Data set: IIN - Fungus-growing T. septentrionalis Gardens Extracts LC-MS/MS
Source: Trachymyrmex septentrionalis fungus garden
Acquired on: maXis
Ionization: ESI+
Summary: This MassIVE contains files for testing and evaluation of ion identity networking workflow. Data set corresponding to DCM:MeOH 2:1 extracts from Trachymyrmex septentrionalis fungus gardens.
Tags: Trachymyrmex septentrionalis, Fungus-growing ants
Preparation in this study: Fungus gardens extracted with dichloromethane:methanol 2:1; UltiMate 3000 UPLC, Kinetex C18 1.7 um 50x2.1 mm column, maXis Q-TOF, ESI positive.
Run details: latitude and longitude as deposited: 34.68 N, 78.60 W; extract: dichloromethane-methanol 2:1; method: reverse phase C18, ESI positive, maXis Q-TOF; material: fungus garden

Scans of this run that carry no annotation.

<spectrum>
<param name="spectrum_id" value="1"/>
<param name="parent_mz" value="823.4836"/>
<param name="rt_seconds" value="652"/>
<mz>823.490 821.674 821.482 820.655 819.768 685.417 683.137 398.381 309.280 307.267</mz>
<i>100 24 13 45 10 19 14 11 13 22</i>
</spectrum>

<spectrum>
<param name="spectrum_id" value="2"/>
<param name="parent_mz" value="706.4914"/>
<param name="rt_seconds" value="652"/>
<mz>706.491 703.493 686.808 663.454 636.531 635.520 617.957 168.995 129.065 95.090</mz>
<i>100 13 17 56 20 23 15 13 14 14</i>
</spectrum>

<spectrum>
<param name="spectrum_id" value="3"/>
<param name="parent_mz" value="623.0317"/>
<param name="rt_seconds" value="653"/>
<mz>623.030 558.016 540.001 478.996 477.986 475.997 455.996 393.964 373.966 331.955</mz>
<i>77 16 100 20 20 45 23 20 24 19</i>
</spectrum>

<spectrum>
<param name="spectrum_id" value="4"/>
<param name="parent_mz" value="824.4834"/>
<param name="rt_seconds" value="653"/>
<mz>822.653 821.662 820.646 784.916 709.100 634.373 486.978 309.280 201.019 95.048</mz>
<i>41 80 100 24 20 20 23 29 21 29</i>
</spectrum>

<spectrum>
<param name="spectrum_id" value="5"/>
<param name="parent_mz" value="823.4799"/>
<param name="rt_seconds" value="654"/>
<mz>823.483 821.941 821.644 821.586 820.650 820.572 819.178 639.293 475.708 428.915</mz>
<i>100 4 28 6 30 4 7 4 5 4</i>
</spectrum>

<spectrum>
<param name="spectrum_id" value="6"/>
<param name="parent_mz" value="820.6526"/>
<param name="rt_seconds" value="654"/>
<mz>820.652 818.500 802.511 769.844 751.406 705.655 574.319 519.438 226.961 167.997</mz>
<i>100 28 16 14 12 16 13 14 14 13</i>
</spectrum>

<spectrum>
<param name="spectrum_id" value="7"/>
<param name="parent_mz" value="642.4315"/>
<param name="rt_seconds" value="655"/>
<mz>640.864 640.422 628.329 575.345 476.154 300.291 279.239 271.105 229.163 205.130</mz>
<i>58 100 58 61 52 52 50 53 50 74</i>
</spectrum>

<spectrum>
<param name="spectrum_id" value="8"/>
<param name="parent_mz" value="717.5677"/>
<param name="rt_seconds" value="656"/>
<mz>717.564 715.529 514.363 474.295 461.148 437.204 409.147 310.068 297.117 124.943</mz>
<i>100 11 11 12 11 12 12 11 14 13</i>
</spectrum>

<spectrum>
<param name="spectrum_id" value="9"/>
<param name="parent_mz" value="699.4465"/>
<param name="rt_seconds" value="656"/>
<mz>699.448 697.442 697.348 562.343 560.494 380.255 355.186 160.992 127.136 115.965</mz>
<i>100 7 10 6 9 7 8 9 6 9</i>
</spectrum>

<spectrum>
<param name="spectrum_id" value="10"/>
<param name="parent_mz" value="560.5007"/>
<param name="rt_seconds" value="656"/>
<mz>560.493 495.003 461.198 437.327 342.032 314.956 310.988 286.989 282.281 115.970</mz>
<i>100 11 11 13 13 12 14 11 13 12</i>
</spectrum>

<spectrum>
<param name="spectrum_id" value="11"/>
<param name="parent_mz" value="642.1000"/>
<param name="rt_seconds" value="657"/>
<mz>639.411 580.988 503.347 431.447 343.167 321.184 201.038 180.073 158.964 148.123</mz>
<i>38 32 35 50 43 38 100 33 42 34</i>
</spectrum>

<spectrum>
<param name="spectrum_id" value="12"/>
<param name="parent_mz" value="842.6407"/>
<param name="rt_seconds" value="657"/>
<mz>839.534 824.032 801.474 648.487 607.475 565.241 521.253 504.247 503.244 503.229</mz>
<i>64 32 32 30 31 100 40 39 83 55</i>
</spectrum>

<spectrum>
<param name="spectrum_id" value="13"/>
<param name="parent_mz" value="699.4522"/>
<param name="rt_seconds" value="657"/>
<mz>699.450 697.432 689.898 609.986 561.519 496.831 302.149 287.221 285.245 218.077</mz>
<i>100 12 5 5 7 6 5 6 5 7</i>
</spectrum>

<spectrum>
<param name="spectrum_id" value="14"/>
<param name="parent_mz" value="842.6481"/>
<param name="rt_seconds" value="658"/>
<mz>842.647 840.636 840.545 823.582 773.623 767.058 566.246 565.244 503.234 491.209</mz>
<i>100 14 11 12 12 10 11 33 33 9</i>
</spectrum>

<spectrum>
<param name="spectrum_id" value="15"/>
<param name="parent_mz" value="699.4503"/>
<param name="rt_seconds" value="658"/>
<mz>699.460 618.358 437.372 414.172 325.173 169.134 163.021 139.992 137.134 95.051</mz>
<i>100 8 8 8 8 8 9 10 8 10</i>
</spectrum>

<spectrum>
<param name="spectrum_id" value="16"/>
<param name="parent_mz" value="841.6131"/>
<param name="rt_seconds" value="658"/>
<mz>841.609 839.569 837.251 824.642 810.576 730.513 695.313 566.237 565.232 503.247</mz>
<i>100 12 9 11 11 21 10 13 30 49</i>
</spectrum>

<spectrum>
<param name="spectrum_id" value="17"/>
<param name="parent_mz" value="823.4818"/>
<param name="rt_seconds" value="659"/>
<mz>823.478 821.571 820.640 819.652 757.512 709.947 684.513 486.303 365.128 210.082</mz>
<i>100 4 3 3 4 3 3 3 3 3</i>
</spectrum>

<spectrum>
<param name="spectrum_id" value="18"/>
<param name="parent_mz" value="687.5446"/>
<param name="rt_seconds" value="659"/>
<mz>687.544 685.433 643.495 627.950 506.354 505.337 323.146 201.033 201.006 167.995</mz>
<i>100 46 22 13 21 50 19 32 20 13</i>
</spectrum>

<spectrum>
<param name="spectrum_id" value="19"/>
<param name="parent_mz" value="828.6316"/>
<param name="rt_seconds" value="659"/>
<mz>828.642 826.623 826.498 825.488 824.483 575.405 391.285 207.143 137.059 115.966</mz>
<i>100 28 26 71 70 27 90 24 22 21</i>
</spectrum>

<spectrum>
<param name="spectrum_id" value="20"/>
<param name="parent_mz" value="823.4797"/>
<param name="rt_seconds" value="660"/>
<mz>823.478 821.581 821.474 820.648 820.624 819.959 687.542 338.952 316.300 166.135</mz>
<i>100 3 3 4 3 4 4 3 3 3</i>
</spectrum>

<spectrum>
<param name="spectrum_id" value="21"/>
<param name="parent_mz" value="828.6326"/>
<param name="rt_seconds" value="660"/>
<mz>828.633 826.496 825.478 824.498 563.531 512.314 391.285 219.138 207.134 174.102</mz>
<i>87 18 29 27 16 15 100 15 27 15</i>
</spectrum>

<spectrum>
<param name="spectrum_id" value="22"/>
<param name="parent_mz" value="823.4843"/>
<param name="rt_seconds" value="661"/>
<mz>823.486 821.633 820.719 820.647 819.623 794.522 740.647 610.365 392.286 201.059</mz>
<i>100 4 4 5 6 4 4 4 4 4</i>
</spectrum>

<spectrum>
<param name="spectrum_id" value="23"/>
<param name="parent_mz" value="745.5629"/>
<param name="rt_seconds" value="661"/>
<mz>745.562 743.577 701.433 633.426 508.373 461.232 346.295 304.205 295.241 171.032</mz>
<i>86 100 21 33 17 16 20 17 16 17</i>
</spectrum>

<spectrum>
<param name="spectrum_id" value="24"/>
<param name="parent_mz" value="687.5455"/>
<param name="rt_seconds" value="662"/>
<mz>685.497 685.440 684.948 678.648 644.515 506.330 505.336 201.032 185.093 137.078</mz>
<i>40 100 29 32 31 36 75 74 29 38</i>
</spectrum>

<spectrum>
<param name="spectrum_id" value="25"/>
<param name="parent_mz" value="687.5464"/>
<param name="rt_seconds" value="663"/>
<mz>685.636 685.430 684.432 506.349 505.344 323.142 279.073 238.004 148.002 114.136</mz>
<i>29 95 46 46 100 30 28 33 29 31</i>
</spectrum>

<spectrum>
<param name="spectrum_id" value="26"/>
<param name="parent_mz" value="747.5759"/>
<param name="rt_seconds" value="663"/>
<mz>747.570 745.570 745.139 744.583 743.584 636.448 635.445 634.425 633.438 496.828</mz>
<i>100 34 5 21 6 5 32 5 12 4</i>
</spectrum>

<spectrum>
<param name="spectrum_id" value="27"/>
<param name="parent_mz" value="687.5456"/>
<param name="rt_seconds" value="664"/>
<mz>687.545 685.447 685.377 670.923 505.341 504.339 489.421 371.262 236.200 201.041</mz>
<i>100 58 18 15 37 18 15 19 18 40</i>
</spectrum>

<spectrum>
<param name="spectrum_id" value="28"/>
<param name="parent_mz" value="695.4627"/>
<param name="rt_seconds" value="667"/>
<mz>693.604 642.773 575.491 561.303 529.432 450.270 414.135 149.855 120.969 117.092</mz>
<i>75 74 100 59 70 64 77 60 68 61</i>
</spectrum>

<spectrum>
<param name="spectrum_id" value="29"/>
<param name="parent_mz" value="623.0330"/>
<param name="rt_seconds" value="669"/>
<mz>623.034 558.026 541.011 540.016 479.000 477.991 475.992 455.995 413.991 309.952</mz>
<i>85 34 20 100 15 24 19 39 19 15</i>
</spectrum>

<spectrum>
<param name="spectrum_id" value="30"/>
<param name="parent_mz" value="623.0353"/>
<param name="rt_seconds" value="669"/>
<mz>623.029 558.011 539.996 477.999 475.996 455.992 415.966 393.971 353.960 351.960</mz>
<i>100 35 81 44 31 32 20 22 15 16</i>
</spectrum>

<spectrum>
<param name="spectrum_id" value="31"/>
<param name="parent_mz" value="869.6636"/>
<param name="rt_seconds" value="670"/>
<mz>869.668 867.191 866.626 719.373 609.036 533.255 379.260 323.160 190.126 120.967</mz>
<i>100 9 8 9 8 9 11 9 9 10</i>
</spectrum>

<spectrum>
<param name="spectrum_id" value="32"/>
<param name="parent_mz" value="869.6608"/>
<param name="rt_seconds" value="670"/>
<mz>869.667 839.638 746.432 699.477 647.590 593.258 592.258 441.094 250.127 207.021</mz>
<i>100 5 5 9 6 5 4 6 7 4</i>
</spectrum>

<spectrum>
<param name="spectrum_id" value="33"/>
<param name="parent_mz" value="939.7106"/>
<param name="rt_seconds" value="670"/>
<mz>939.712 938.106 937.700 936.629 918.973 872.327 310.286 217.104 183.094 164.014</mz>
<i>100 10 11 9 8 9 15 8 9 8</i>
</spectrum>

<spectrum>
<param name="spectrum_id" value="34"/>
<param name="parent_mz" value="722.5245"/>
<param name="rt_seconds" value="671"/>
<mz>719.464 678.453 677.461 661.793 655.423 565.347 564.362 367.061 327.075 183.998</mz>
<i>22 41 100 18 18 21 19 17 17 18</i>
</spectrum>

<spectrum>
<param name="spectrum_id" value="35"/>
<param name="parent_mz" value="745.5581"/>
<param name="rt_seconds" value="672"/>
<mz>745.558 743.597 701.467 700.446 635.452 634.440 633.426 521.316 335.210 142.951</mz>
<i>100 10 9 6 10 7 51 13 7 6</i>
</spectrum>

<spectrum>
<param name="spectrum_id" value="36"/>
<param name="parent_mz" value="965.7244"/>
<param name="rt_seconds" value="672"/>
<mz>965.723 962.649 962.533 587.265 309.276 282.980 203.044 160.127 149.137 123.115</mz>
<i>100 5 4 5 7 4 5 7 7 6</i>
</spectrum>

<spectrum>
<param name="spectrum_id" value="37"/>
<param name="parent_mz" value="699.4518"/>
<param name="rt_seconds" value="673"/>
<mz>699.449 697.553 697.413 697.335 561.308 419.351 315.117 239.232 222.170 120.972</mz>
<i>100 3 3 4 2 2 2 3 2 3</i>
</spectrum>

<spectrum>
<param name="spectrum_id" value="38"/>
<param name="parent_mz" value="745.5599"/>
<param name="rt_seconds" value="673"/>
<mz>745.558 743.553 725.491 701.441 634.426 633.438 521.298 292.935 241.072 109.121</mz>
<i>100 7 9 6 14 28 9 7 7 6</i>
</spectrum>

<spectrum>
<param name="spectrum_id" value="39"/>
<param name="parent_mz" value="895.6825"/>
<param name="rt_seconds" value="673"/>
<mz>895.686 892.692 891.739 836.750 707.185 556.355 229.055 217.106 146.981 142.949</mz>
<i>100 4 6 4 5 4 4 5 5 4</i>
</spectrum>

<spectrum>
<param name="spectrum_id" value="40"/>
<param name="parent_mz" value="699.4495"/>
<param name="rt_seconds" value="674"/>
<mz>699.449 697.331 677.911 599.464 532.994 530.331 445.207 359.266 203.108 99.079</mz>
<i>100 6 3 3 3 3 3 2 3 3</i>
</spectrum>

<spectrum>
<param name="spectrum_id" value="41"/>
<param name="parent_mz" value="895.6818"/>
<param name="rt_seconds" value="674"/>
<mz>895.685 865.595 819.630 738.662 540.261 461.229 453.052 284.256 228.093 217.109</mz>
<i>100 2 3 3 2 2 2 2 3 5</i>
</spectrum>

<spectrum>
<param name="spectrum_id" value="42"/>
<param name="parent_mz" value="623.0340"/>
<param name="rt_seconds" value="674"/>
<mz>623.033 621.381 558.031 540.011 477.992 475.994 455.993 393.969 351.965 267.946</mz>
<i>100 20 33 60 28 24 21 22 23 15</i>
</spectrum>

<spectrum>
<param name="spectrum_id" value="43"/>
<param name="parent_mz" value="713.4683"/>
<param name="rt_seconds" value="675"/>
<mz>713.463 647.558 609.517 549.314 317.214 303.270 301.169 219.170 163.101 129.987</mz>
<i>100 22 19 22 19 22 25 32 20 27</i>
</spectrum>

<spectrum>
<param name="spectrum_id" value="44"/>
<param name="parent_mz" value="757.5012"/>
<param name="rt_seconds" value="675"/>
<mz>755.547 754.862 576.457 539.331 365.132 255.156 207.010 196.016 195.004 184.076</mz>
<i>19 25 20 19 14 15 17 24 100 22</i>
</spectrum>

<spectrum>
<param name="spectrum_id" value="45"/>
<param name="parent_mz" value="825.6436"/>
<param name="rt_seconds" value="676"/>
<mz>825.642 823.571 823.443 803.887 687.555 646.299 386.159 385.357 243.102 138.105</mz>
<i>100 13 12 7 10 6 6 6 6 8</i>
</spectrum>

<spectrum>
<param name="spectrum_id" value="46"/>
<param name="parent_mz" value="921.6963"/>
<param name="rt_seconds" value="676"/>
<mz>921.697 917.575 853.983 783.451 700.992 608.243 579.254 520.099 310.282 203.031</mz>
<i>100 6 3 4 4 3 3 4 7 4</i>
</spectrum>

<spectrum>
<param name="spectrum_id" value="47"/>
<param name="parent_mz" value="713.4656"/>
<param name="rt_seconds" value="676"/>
<mz>713.460 549.300 544.398 539.042 502.169 245.082 220.170 219.172 123.117 97.022</mz>
<i>100 13 13 14 15 16 16 55 12 13</i>
</spectrum>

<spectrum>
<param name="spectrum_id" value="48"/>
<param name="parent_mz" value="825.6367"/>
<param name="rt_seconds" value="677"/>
<mz>825.636 823.708 823.478 822.559 822.468 790.536 687.546 687.124 233.112 219.173</mz>
<i>100 3 5 4 3 3 3 3 3 4</i>
</spectrum>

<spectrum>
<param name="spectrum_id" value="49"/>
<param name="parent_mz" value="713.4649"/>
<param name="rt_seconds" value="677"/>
<mz>713.472 711.444 509.026 428.295 377.218 317.214 265.960 246.096 245.093 219.161</mz>
<i>100 16 10 13 9 9 9 9 14 14</i>
</spectrum>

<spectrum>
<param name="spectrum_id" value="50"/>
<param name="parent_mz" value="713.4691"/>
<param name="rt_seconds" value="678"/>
<mz>713.467 672.955 665.578 661.779 576.336 543.359 490.936 245.106 220.180 219.175</mz>
<i>100 7 7 6 6 6 6 12 6 9</i>
</spectrum>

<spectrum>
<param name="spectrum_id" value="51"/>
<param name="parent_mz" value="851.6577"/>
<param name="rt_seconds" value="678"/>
<mz>851.657 847.650 738.827 700.463 697.078 603.855 310.157 203.033 173.089 161.115</mz>
<i>100 4 4 3 4 3 3 4 3 4</i>
</spectrum>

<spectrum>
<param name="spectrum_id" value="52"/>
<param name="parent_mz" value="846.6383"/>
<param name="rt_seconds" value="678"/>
<mz>846.650 822.078 735.496 711.013 703.469 604.490 350.257 283.259 203.007 95.086</mz>
<i>100 15 14 14 14 17 14 29 14 17</i>
</spectrum>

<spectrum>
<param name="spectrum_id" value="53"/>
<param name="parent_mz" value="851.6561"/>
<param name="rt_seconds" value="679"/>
<mz>851.659 850.070 849.653 739.455 697.449 310.319 227.178 186.964 167.067 163.041</mz>
<i>100 2 3 2 2 2 2 2 4 2</i>
</spectrum>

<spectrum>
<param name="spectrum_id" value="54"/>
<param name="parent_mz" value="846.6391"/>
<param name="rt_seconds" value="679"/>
<mz>846.634 797.692 779.467 776.934 713.466 355.242 309.279 283.307 283.263 123.079</mz>
<i>100 11 20 15 23 13 46 11 51 13</i>
</spectrum>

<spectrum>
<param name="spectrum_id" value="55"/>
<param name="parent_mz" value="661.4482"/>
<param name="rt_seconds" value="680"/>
<mz>661.451 659.477 658.550 619.990 619.040 519.015 357.127 326.113 296.279 149.041</mz>
<i>100 15 13 11 12 12 10 16 11 11</i>
</spectrum>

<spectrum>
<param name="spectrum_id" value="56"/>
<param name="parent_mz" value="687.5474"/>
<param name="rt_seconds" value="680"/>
<mz>687.544 685.431 643.982 505.353 391.314 371.170 368.969 315.169 169.063 137.061</mz>
<i>100 19 14 33 14 16 14 16 17 19</i>
</spectrum>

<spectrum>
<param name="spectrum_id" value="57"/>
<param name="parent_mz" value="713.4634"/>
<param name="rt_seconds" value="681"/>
<mz>713.465 711.432 636.218 548.368 484.356 461.211 317.214 301.151 295.153 177.129</mz>
<i>100 8 4 4 4 6 4 4 4 4</i>
</spectrum>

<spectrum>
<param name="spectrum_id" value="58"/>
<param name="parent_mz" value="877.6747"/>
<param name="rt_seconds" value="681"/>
<mz>877.669 794.128 655.534 546.278 433.956 389.154 367.963 226.963 217.099 173.083</mz>
<i>100 4 3 4 3 4 5 3 4 4</i>
</spectrum>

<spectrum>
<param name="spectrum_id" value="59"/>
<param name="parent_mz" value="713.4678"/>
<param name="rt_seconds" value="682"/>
<mz>713.465 711.447 648.030 483.362 461.202 317.213 297.276 245.093 177.131 158.958</mz>
<i>100 7 4 4 4 5 6 4 4 4</i>
</spectrum>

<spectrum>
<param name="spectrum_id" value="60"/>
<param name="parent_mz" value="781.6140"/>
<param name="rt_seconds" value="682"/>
<mz>781.617 780.068 779.575 779.476 725.834 713.484 226.950 198.984 195.003 135.972</mz>
<i>100 4 6 16 4 5 4 5 10 7</i>
</spectrum>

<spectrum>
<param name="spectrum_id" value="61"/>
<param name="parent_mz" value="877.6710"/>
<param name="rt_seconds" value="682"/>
<mz>877.673 873.061 865.802 787.889 688.958 605.031 604.264 483.005 385.360 173.134</mz>
<i>100 1 1 1 1 1 1 1 1 1</i>
</spectrum>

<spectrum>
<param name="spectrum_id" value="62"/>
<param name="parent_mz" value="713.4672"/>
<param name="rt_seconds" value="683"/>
<mz>713.466 711.456 661.451 483.354 461.210 459.196 415.170 352.008 219.178 142.160</mz>
<i>100 14 4 4 4 4 3 3 4 3</i>
</spectrum>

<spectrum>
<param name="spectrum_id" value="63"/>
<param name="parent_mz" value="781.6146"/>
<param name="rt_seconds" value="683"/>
<mz>781.613 779.525 779.471 778.808 713.461 563.510 437.212 198.976 195.002 184.075</mz>
<i>100 4 6 4 7 4 4 9 5 5</i>
</spectrum>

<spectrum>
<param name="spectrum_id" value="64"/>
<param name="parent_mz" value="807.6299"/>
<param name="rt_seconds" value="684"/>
<mz>807.641 805.558 805.495 804.228 725.838 722.325 670.421 666.321 641.528 221.134</mz>
<i>100 5 10 7 7 6 7 6 8 6</i>
</spectrum>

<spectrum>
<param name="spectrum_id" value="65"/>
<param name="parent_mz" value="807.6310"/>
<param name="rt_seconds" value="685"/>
<mz>807.628 805.477 727.004 567.048 471.249 198.978 184.897 123.118 115.090 109.078</mz>
<i>100 1 1 1 1 1 1 2 2 2</i>
</spectrum>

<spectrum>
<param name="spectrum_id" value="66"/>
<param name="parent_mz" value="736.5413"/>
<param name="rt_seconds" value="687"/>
<mz>733.580 692.491 691.492 681.654 580.354 579.383 579.350 565.352 453.215 439.196</mz>
<i>18 39 100 17 26 19 25 47 24 20</i>
</spectrum>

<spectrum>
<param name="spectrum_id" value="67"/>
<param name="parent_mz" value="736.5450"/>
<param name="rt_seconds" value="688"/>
<mz>733.621 693.472 692.474 691.489 579.361 566.346 565.344 454.231 453.220 209.085</mz>
<i>15 20 54 100 15 13 18 13 39 13</i>
</spectrum>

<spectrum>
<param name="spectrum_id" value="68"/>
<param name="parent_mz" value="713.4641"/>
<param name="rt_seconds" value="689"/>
<mz>713.467 711.441 627.370 587.546 461.223 349.804 321.248 317.209 287.029 255.117</mz>
<i>100 3 1 1 1 1 1 3 1 1</i>
</spectrum>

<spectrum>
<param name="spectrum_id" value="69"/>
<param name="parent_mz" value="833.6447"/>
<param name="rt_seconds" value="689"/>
<mz>833.653 784.713 587.545 566.041 438.028 309.282 284.275 281.056 217.130 205.131</mz>
<i>100 1 1 1 1 2 1 1 1 1</i>
</spectrum>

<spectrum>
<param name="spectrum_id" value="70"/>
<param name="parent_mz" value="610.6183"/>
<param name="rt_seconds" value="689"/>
<mz>607.394 565.577 565.535 327.341 310.312 299.310 283.285 282.281 281.297 189.033</mz>
<i>18 29 32 38 93 57 34 100 45 20</i>
</spectrum>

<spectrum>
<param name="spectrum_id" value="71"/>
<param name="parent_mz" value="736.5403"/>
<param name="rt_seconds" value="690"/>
<mz>734.550 693.485 692.482 691.483 580.363 566.339 565.341 394.304 368.360 327.070</mz>
<i>35 25 37 100 18 24 44 17 21 31</i>
</spectrum>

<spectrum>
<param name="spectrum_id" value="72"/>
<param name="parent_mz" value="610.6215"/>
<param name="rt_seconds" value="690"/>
<mz>565.574 385.971 327.325 310.312 309.331 299.310 284.290 282.279 281.290 131.088</mz>
<i>14 14 27 73 25 31 16 100 12 15</i>
</spectrum>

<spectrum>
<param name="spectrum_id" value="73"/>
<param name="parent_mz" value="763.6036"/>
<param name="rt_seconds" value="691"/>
<mz>763.608 761.990 761.598 759.510 667.738 381.937 232.102 166.126 128.062 113.041</mz>
<i>100 3 5 3 4 4 4 4 4 4</i>
</spectrum>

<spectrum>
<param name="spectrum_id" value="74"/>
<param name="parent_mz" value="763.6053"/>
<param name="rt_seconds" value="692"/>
<mz>763.607 761.567 721.586 705.626 626.896 287.995 268.181 256.213 184.077 107.075</mz>
<i>100 2 2 2 3 2 2 2 2 2</i>
</spectrum>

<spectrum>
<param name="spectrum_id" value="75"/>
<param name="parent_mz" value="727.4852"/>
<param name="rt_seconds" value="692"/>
<mz>725.827 725.464 643.386 612.411 575.665 505.278 423.120 185.009 115.968 96.092</mz>
<i>83 100 43 42 46 40 44 44 40 44</i>
</spectrum>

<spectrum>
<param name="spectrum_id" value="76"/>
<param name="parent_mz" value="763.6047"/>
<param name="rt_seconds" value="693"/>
<mz>763.601 744.841 725.467 345.273 327.079 291.089 215.165 211.098 162.980 129.052</mz>
<i>100 2 2 2 2 2 2 3 3 3</i>
</spectrum>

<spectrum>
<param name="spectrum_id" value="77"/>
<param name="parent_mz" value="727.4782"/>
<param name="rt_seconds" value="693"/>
<mz>727.477 725.825 725.482 657.482 588.562 497.261 399.898 337.161 336.239 164.007</mz>
<i>100 9 26 7 5 5 5 5 6 8</i>
</spectrum>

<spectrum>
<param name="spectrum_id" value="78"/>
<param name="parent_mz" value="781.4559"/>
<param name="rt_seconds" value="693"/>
<mz>779.480 757.996 748.413 739.408 714.992 714.456 713.465 605.951 559.361 216.983</mz>
<i>19 17 15 18 18 21 100 14 15 18</i>
</spectrum>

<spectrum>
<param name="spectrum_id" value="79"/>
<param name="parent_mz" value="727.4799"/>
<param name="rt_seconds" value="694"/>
<mz>727.479 725.820 725.457 724.984 724.783 709.792 685.445 671.601 300.304 226.053</mz>
<i>100 7 30 6 7 6 10 7 12 8</i>
</spectrum>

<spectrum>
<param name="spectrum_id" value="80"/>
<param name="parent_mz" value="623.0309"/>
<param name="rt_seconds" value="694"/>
<mz>623.034 558.011 540.004 478.012 475.998 455.998 415.968 413.990 349.968 268.987</mz>
<i>81 34 100 19 43 24 20 22 16 16</i>
</spectrum>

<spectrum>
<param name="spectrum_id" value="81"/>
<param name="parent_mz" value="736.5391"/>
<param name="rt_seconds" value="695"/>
<mz>692.958 692.483 691.492 579.357 566.348 565.342 453.215 439.199 327.083 105.068</mz>
<i>13 53 100 30 23 69 22 13 14 13</i>
</spectrum>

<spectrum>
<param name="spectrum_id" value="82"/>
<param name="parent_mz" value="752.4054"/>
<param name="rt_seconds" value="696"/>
<mz>714.473 713.465 713.378 712.382 711.382 710.382 709.383 705.501 692.480 691.486</mz>
<i>26 63 7 31 63 45 100 5 5 9</i>
</spectrum>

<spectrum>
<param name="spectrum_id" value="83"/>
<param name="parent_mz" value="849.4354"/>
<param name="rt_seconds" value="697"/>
<mz>847.640 785.015 779.495 774.588 715.503 714.467 713.467 626.339 420.288 173.129</mz>
<i>18 11 23 9 9 48 100 10 12 10</i>
</spectrum>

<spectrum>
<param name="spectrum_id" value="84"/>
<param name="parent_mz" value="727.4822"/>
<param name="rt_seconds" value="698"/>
<mz>727.479 725.826 725.712 725.468 686.439 681.476 644.409 527.953 246.031 189.135</mz>
<i>100 8 3 19 5 4 3 3 3 3</i>
</spectrum>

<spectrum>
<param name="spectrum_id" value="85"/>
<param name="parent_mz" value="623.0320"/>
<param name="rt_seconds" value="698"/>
<mz>623.025 620.384 539.998 533.281 478.013 411.987 393.976 370.952 290.931 246.988</mz>
<i>100 13 78 11 23 14 15 12 11 11</i>
</spectrum>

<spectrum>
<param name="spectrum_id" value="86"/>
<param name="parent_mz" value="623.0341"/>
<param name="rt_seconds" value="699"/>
<mz>623.037 558.022 540.008 477.989 475.996 415.976 393.969 318.036 270.011 173.076</mz>
<i>100 23 74 31 28 28 45 19 15 15</i>
</spectrum>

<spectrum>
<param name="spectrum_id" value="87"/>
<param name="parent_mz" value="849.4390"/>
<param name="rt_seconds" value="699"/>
<mz>785.501 715.490 714.591 714.479 713.465 621.027 551.339 242.855 217.192 176.018</mz>
<i>8 22 11 53 100 9 10 13 11 14</i>
</spectrum>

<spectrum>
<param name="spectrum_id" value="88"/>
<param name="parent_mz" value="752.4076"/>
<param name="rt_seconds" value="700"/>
<mz>715.456 714.463 713.462 712.378 711.378 710.380 709.381 705.505 691.489 579.353</mz>
<i>8 27 89 17 36 59 100 8 12 16</i>
</spectrum>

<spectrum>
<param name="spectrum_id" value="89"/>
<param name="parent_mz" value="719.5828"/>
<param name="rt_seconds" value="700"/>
<mz>719.585 717.524 717.430 625.516 574.466 437.197 304.958 289.001 241.083 174.982</mz>
<i>100 10 18 12 11 22 9 11 9 10</i>
</spectrum>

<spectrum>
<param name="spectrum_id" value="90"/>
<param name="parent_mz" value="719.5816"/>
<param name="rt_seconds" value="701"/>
<mz>719.575 717.497 717.434 716.500 704.657 651.534 461.219 438.213 265.259 121.108</mz>
<i>100 10 23 10 6 6 14 10 7 5</i>
</spectrum>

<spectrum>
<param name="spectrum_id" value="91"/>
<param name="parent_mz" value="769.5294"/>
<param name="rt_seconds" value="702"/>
<mz>769.530 730.484 728.474 727.470 726.486 725.435 705.458 587.321 405.123 195.008</mz>
<i>26 11 71 100 15 11 12 17 23 18</i>
</spectrum>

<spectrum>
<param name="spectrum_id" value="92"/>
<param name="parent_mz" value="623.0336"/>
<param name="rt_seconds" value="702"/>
<mz>623.040 558.017 540.004 477.993 475.989 415.973 393.976 353.963 245.946 191.961</mz>
<i>85 30 100 56 36 18 36 29 18 18</i>
</spectrum>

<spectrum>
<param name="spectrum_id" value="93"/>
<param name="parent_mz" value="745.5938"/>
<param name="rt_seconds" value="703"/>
<mz>745.600 736.378 705.499 705.358 593.364 519.318 511.185 303.274 235.096 194.981</mz>
<i>100 4 9 5 5 4 4 4 5 6</i>
</spectrum>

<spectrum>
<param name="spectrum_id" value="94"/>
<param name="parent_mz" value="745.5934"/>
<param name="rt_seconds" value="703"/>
<mz>745.595 704.308 703.485 659.248 596.416 502.297 406.102 323.213 260.129 117.089</mz>
<i>100 4 4 3 3 3 4 4 5 4</i>
</spectrum>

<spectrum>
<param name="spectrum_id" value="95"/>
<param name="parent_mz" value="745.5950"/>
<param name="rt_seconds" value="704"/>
<mz>745.597 703.493 678.550 675.495 503.126 418.993 413.305 349.232 209.138 201.028</mz>
<i>100 5 4 2 3 3 3 3 4 3</i>
</spectrum>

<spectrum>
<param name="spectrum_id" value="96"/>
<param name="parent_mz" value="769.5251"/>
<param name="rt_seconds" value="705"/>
<mz>767.007 766.163 745.175 729.486 728.477 727.477 727.378 587.329 408.334 405.126</mz>
<i>5 5 5 18 36 100 7 14 5 12</i>
</spectrum>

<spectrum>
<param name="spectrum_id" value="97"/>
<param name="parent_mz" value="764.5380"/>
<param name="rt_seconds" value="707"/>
<mz>727.488 725.465 715.494 706.519 705.505 579.364 453.213 405.139 214.839 195.004</mz>
<i>100 9 10 19 44 27 14 9 9 9</i>
</spectrum>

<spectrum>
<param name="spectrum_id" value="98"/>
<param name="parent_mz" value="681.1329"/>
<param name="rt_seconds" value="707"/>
<mz>681.131 679.559 647.235 622.027 552.323 545.380 525.852 498.239 330.106 226.958</mz>
<i>100 17 11 10 9 13 10 11 9 9</i>
</spectrum>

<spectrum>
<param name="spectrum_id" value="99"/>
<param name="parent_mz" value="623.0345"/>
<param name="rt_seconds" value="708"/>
<mz>558.018 540.002 478.997 477.994 475.994 455.988 413.984 393.976 331.957 184.156</mz>
<i>24 100 16 59 19 19 17 41 21 16</i>
</spectrum>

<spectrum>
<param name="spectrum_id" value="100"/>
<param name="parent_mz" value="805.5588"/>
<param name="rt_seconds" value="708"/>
<mz>803.584 802.614 745.442 735.658 734.681 662.436 405.052 223.016 161.016 101.073</mz>
<i>16 20 15 18 16 17 19 16 18 100</i>
</spectrum>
